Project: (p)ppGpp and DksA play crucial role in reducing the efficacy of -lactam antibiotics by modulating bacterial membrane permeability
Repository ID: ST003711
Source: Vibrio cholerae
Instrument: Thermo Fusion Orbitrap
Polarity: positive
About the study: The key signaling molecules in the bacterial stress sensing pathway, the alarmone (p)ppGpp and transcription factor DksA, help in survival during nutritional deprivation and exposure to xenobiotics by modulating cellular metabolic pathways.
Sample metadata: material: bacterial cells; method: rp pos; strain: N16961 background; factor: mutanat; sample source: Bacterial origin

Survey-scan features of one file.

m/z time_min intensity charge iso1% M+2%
100.039 6.72 4.8e3 - - -
183.063 6.72 4.6e3 - - -
158.126 6.72 4.4e3 - - -
143.070 6.75 1.7e4 - - -
138.055 6.75 1.6e4 - - -
221.190 6.75 1.5e4 - - -
116.107 6.75 7.9e3 - - -
165.052 6.75 7.5e3 - - -
226.159 6.75 5.5e3 - - -
131.961 6.75 4.6e3 - - -
225.148 6.75 4.4e3 - - -
328.223 6.78 3.8e4 - - -
364.187 6.78 2.1e4 - - -
288.192 6.78 1.1e4 - - -
86.097 6.78 6.9e3 - - -
745.887 6.81 1.9e4 - - -
302.207 6.81 6.5e3 - - -
193.029 6.81 4.8e3 - - -
299.198 6.81 3.8e3 - - -
171.099 6.84 3.3e4 - - -
394.234 6.84 1.8e4 - - -
165.091 6.84 1.6e4 - - -
401.276 6.84 1.6e4 - - -
225.182 6.84 1.2e4 - - -
255.172 6.84 1.0e4 - - -
393.083 6.84 8.7e3 - - -
203.164 6.84 7.0e3 - - -
115.038 6.84 5.2e3 - - -
458.298 6.84 4.9e3 - - -
229.143 6.84 3.3e3 - - -
237.079 6.87 3.3e4 - - -
149.997 6.87 1.0e4 - - -
167.068 6.90 9.0e3 - - -
81.017 6.90 6.0e3 - - -
129.054 6.90 5.4e3 - - -
528.303 6.93 1.9e4 - - -
478.146 6.93 1.1e4 - - -
201.149 6.93 1.1e4 - - -
229.180 6.93 6.8e3 - - -
116.017 6.93 6.1e3 - - -
